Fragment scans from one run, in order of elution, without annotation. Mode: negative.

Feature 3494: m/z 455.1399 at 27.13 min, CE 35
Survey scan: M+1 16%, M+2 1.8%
- Small, up to 10%: 339.2316
- Large, over 50%: 411.2938

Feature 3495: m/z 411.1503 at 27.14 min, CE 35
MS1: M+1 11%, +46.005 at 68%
- Small, up to 10%: 207.1196, 365.2116
- Medium, 10 to 50%: 351.2022
- Large, over 50%: 369.2123

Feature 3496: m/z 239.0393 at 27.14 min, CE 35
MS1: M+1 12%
- Small, up to 10%: 76.9423
- Large, over 50%: 138.8837

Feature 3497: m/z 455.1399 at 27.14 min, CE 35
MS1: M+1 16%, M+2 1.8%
- Small, up to 10%: 294.1135, 333.0784, 369.0455, 374.1067, 376.1688
- Medium, 10 to 50%: 339.2646, 340.2257, 438.0458
- Large, over 50%: 410.1825, 412.2324

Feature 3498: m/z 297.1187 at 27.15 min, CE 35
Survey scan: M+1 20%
- Small, up to 10%: 88.9564, 191.1960, 234.8464, 237.1403, 253.1102, 281.2416
- Medium, 10 to 50%: 135.0092, 179.0876, 279.1862
- Large, over 50%: 251.1080

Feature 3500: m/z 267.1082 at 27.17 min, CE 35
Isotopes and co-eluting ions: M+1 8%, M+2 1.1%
- Small, up to 10%: 143.0756, 175.1169, 219.1878, 222.9876, 247.2408, 248.9058
- Medium, 10 to 50%: 123.0168, 150.9569, 207.1134
- Large, over 50%: 221.0709

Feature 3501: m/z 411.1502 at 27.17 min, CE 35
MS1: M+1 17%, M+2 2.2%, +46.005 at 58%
- Small, up to 10%: 207.0968, 365.1782
- Medium, 10 to 50%: 351.2296
- Large, over 50%: 369.1806

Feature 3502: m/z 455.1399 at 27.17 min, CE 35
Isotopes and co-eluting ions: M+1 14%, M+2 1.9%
- Small, up to 10%: 291.1883, 339.3424, 370.3187, 434.4575, 438.9947
- Medium, 10 to 50%: 273.2982, 340.2710, 410.2858, 438.1646
- Large, over 50%: 412.3003

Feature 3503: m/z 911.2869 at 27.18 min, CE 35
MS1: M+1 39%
- Medium, 10 to 50%: 351.0949, 369.2726, 382.3011, 454.3604, 455.0336, 611.2066, 749.1994, 893.3819, 895.9161
- Large, over 50%: 411.1600

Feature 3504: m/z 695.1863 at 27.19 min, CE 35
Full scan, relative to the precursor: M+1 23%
- Medium, 10 to 50%: 239.1055, 430.2862, 557.0864, 609.1988, 631.3750, 650.3030, 677.4417
- Large, over 50%: 649.1888, 672.4272, 673.0853

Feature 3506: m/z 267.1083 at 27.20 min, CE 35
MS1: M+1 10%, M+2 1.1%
- Small, up to 10%: 78.9305, 87.0737, 161.0820, 207.1315, 249.0343
- Medium, 10 to 50%: 122.9673, 150.9953, 223.0321
- Large, over 50%: 221.0179

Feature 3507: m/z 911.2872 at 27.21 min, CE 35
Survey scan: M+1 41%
- Small, up to 10%: 462.4371, 734.7907, 779.2170, 793.4475, 892.7471
- Medium, 10 to 50%: 369.2560, 454.8236, 876.9313
- Large, over 50%: 411.1480

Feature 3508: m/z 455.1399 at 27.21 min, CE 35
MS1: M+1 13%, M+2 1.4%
- Small, up to 10%: 340.1897, 368.3550, 382.9749, 447.3734
- Medium, 10 to 50%: 339.3385, 341.1470, 410.2635, 411.3990, 438.3457
- Large, over 50%: 412.2895

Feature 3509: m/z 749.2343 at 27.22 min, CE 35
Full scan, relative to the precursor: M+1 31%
- Medium, 10 to 50%: 369.2258, 455.3602, 575.1086, 587.1003, 605.0300, 689.3529, 730.9521
- Large, over 50%: 411.2580, 704.7587, 705.3940

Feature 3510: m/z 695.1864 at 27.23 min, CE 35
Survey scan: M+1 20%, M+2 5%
- Medium, 10 to 50%: 531.3851, 544.4117, 594.2066, 605.6020, 609.2387
- Large, over 50%: 506.4589, 530.1912, 597.2102, 650.2539, 677.5583

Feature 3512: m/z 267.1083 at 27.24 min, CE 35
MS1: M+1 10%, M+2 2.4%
- Small, up to 10%: 139.0526, 175.1130, 179.0353, 224.1056, 249.0669
- Medium, 10 to 50%: 123.0127, 151.0289, 207.0239
- Large, over 50%: 221.1729

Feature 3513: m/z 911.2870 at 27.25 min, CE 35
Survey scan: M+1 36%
- Small, up to 10%: 454.3657, 461.4656, 867.6115
- Medium, 10 to 50%: 351.1708, 369.1682, 455.1450, 553.0599, 892.5131, 893.2992
- Large, over 50%: 411.1884

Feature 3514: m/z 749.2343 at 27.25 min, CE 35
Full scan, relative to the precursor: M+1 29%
- Small, up to 10%: 420.4061
- Medium, 10 to 50%: 455.0668, 543.1766, 575.1548, 587.1488, 604.7260, 645.0934, 661.0915, 705.0963
- Large, over 50%: 411.2449

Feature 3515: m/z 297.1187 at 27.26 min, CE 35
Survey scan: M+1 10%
- Small, up to 10%: 135.0477, 150.0558, 160.9696, 225.2528, 235.0589, 253.1216, 279.2557, 281.2287
- Medium, 10 to 50%: 179.0067
- Large, over 50%: 251.1208

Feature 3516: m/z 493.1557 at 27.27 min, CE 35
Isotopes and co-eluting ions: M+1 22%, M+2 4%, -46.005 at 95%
- Small, up to 10%: 338.0659, 373.2775, 374.6974
- Medium, 10 to 50%: 272.1996, 372.1570, 446.9153, 449.2509, 462.6832, 474.3765
- Large, over 50%: 285.1652

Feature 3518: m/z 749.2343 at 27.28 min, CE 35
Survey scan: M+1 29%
- Small, up to 10%: 363.2869
- Medium, 10 to 50%: 369.3135, 454.6664, 509.0175, 543.3474, 585.0795, 663.7166, 730.9773
- Large, over 50%: 411.0707, 705.0015

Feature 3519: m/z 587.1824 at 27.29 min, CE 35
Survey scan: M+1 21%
- Medium, 10 to 50%: 243.0351, 347.3285, 351.9090, 397.1865, 455.2781, 524.9957
- Large, over 50%: 425.0403, 474.3844, 475.3892, 569.3101

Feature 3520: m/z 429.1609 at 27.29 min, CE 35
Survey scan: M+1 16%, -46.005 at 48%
- Small, up to 10%: 232.9997, 311.1045, 339.0629, 368.1343, 385.0235
- Medium, 10 to 50%: 293.1835
- Large, over 50%: 383.2032

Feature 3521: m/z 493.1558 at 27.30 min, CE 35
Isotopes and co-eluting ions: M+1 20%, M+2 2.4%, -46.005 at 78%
- Small, up to 10%: 315.1149, 357.1257, 447.3154, 449.3656, 457.0582, 462.2511, 475.3787
- Medium, 10 to 50%: 254.1165, 272.2030
- Large, over 50%: 285.0333

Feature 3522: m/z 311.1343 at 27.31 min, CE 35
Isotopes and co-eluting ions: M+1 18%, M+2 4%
- Small, up to 10%: 267.2078
- Large, over 50%: 265.2078

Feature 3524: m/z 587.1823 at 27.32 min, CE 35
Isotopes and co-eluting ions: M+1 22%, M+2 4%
- Medium, 10 to 50%: 172.8787, 472.3043, 474.4938, 487.0602
- Large, over 50%: 202.0121, 436.4551, 445.2929, 539.3315, 568.9897, 569.6231

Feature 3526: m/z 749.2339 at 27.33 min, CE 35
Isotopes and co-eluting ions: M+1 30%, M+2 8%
- Medium, 10 to 50%: 411.3477, 450.5023, 538.1699, 630.2079, 688.5753, 706.1614, 731.7928, 733.4963
- Large, over 50%: 650.2382, 660.5257

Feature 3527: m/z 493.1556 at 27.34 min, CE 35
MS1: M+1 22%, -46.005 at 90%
- Small, up to 10%: 254.2862, 272.0243, 273.1033, 306.0564, 315.0971, 449.5114, 475.3171
- Medium, 10 to 50%: 195.1692, 446.7730
- Large, over 50%: 285.1480

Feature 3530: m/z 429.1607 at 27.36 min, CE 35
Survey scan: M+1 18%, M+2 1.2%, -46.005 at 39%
- Small, up to 10%: 293.0917
- Large, over 50%: 383.2451

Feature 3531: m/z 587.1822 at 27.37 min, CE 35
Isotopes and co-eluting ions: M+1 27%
- Medium, 10 to 50%: 471.4545, 475.3869
- Large, over 50%: 395.2167, 406.3634, 425.2776, 497.2675, 498.4725, 542.5539, 556.6415, 569.1894

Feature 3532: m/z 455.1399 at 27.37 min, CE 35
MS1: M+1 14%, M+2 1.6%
- Small, up to 10%: 413.3410, 439.3659
- Large, over 50%: 411.1769

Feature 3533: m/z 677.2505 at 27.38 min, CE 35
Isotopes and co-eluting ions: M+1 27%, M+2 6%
- Small, up to 10%: 497.3587, 616.5051
- Medium, 10 to 50%: 335.1878, 515.3882, 573.2464, 632.7990, 644.3566, 645.3929, 659.2043
- Large, over 50%: 383.2220

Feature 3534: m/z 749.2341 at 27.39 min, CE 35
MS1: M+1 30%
- Medium, 10 to 50%: 264.0532, 342.2949, 364.2097, 433.1518, 544.4921, 664.2637, 706.4059
- Large, over 50%: 412.4061, 689.9257, 702.6285

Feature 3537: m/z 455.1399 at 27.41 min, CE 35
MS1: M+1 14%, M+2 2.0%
- Small, up to 10%: 339.1449, 342.4028, 412.3982, 413.1969
- Large, over 50%: 411.2229

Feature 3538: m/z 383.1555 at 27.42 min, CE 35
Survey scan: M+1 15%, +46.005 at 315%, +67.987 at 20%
- Small, up to 10%: 113.0179, 142.9902, 158.9532, 251.1694, 336.2095, 337.3167
- Medium, 10 to 50%: 161.0282, 243.0669
- Large, over 50%: 221.0529

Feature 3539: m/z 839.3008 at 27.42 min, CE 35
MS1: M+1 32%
- Medium, 10 to 50%: 397.3317, 586.5544
- Large, over 50%: 411.4012, 481.4649, 532.3738, 795.4377, 803.2946, 806.3823, 809.0310, 821.3539

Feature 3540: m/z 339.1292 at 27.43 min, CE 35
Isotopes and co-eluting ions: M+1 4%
- Small, up to 10%: 113.0780, 125.1392, 160.9657, 249.1374, 278.7799, 321.1947
- Medium, 10 to 50%: 295.0700
- Large, over 50%: 207.0389, 221.0984, 293.0883

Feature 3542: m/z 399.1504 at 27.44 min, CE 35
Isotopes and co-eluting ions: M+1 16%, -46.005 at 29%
- Large, over 50%: 353.1572

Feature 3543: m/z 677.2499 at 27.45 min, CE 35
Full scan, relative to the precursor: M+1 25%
- Medium, 10 to 50%: 335.0771, 393.2185, 474.8801, 557.7186, 577.3912, 590.5256, 631.0748, 633.0639, 658.3292
- Large, over 50%: 383.2653

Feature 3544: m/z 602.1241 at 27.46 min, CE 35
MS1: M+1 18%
- Small, up to 10%: 447.2181, 450.1996, 472.3247, 558.2863, 559.1140
- Medium, 10 to 50%: 211.0269, 225.1013, 376.0948
- Large, over 50%: 362.1637, 490.1793

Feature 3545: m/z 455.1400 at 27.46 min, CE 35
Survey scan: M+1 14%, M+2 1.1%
- Small, up to 10%: 339.2481, 342.3907, 412.3614, 413.3801
- Large, over 50%: 411.2636

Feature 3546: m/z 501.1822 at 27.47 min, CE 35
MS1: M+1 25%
- Small, up to 10%: 162.1089, 408.9922, 453.1587, 454.7710, 455.3986, 465.5131, 473.4251, 483.3887, 484.4017
- Large, over 50%: 383.3008

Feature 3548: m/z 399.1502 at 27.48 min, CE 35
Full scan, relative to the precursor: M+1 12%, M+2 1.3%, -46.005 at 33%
- Large, over 50%: 353.1920

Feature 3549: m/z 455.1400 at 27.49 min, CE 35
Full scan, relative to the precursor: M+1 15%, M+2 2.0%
- Small, up to 10%: 160.9733, 293.2901, 340.3118, 369.2140, 379.2933, 393.4241, 409.3236, 437.2206
- Medium, 10 to 50%: 339.1641
- Large, over 50%: 411.1663

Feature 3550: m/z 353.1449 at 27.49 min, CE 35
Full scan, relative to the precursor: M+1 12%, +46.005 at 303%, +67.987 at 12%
- Small, up to 10%: 233.0572
- Medium, 10 to 50%: 160.9745
- Large, over 50%: 221.0433

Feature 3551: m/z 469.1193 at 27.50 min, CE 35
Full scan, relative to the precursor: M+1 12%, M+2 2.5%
- Small, up to 10%: 389.1561
- Large, over 50%: 425.1909

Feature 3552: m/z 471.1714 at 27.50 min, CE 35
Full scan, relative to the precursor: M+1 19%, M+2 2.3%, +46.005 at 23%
- Small, up to 10%: 427.3187
- Large, over 50%: 353.1933

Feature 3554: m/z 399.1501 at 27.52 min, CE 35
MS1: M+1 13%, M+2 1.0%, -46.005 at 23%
- Large, over 50%: 353.1849

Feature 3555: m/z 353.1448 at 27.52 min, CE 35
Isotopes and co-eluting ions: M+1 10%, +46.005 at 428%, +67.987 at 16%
- Small, up to 10%: 113.0129
- Medium, 10 to 50%: 160.9660
- Large, over 50%: 221.0612

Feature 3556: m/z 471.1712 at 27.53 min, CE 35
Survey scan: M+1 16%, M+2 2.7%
- Small, up to 10%: 427.2462
- Large, over 50%: 353.2008

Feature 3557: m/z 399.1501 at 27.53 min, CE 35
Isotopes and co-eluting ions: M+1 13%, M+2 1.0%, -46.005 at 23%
- Small, up to 10%: 279.0903
- Medium, 10 to 50%: 353.4031
- Large, over 50%: 354.2212

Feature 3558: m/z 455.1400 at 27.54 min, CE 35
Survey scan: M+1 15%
- Medium, 10 to 50%: 293.1655, 341.2599, 367.3857, 369.1161, 379.2045, 409.2140, 424.3817, 437.2713
- Large, over 50%: 339.2860, 411.3062

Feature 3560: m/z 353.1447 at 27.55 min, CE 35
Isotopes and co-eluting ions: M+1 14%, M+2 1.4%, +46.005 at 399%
- Medium, 10 to 50%: 161.0463
- Large, over 50%: 221.0580

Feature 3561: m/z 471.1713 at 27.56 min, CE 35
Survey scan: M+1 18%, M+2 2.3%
- Large, over 50%: 353.2020

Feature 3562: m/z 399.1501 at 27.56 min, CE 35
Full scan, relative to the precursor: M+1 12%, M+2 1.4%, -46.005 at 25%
- Small, up to 10%: 353.1584
- Large, over 50%: 354.1795

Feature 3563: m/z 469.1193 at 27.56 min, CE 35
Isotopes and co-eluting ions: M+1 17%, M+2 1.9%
- Small, up to 10%: 423.3256
- Large, over 50%: 425.2577

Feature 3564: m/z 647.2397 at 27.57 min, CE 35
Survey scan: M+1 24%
- Medium, 10 to 50%: 249.1617, 323.2676, 439.1288, 485.2219, 529.2841, 547.3130, 603.2471, 615.0093
- Large, over 50%: 353.2623, 628.4477

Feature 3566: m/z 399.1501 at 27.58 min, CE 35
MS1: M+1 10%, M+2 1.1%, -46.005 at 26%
- Large, over 50%: 354.1768

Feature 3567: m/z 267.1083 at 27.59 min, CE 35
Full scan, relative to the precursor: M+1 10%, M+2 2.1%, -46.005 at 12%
- Small, up to 10%: 96.9887, 101.0894, 179.0271, 205.2439, 237.0466
- Medium, 10 to 50%: 150.9171, 207.1786, 223.2307, 249.0639
- Large, over 50%: 221.1019

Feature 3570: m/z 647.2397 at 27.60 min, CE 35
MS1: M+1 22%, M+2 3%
- Small, up to 10%: 483.7017, 628.2928
- Medium, 10 to 50%: 281.2028, 292.9448, 440.4748, 497.2697, 547.2254, 603.0600, 629.4318
- Large, over 50%: 353.2587

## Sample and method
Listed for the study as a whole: Petroselinum crispum, blank sample
Acquired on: LTQ-FT (Thermo Fisher Scientific)
Sample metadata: treatment: cultivation shelf grown, 34S labeled; cultivar: Paramount; organism: Petroselinum crispum; tissue: shoot
Dataset: LC-MS analysis of parsley
Accession: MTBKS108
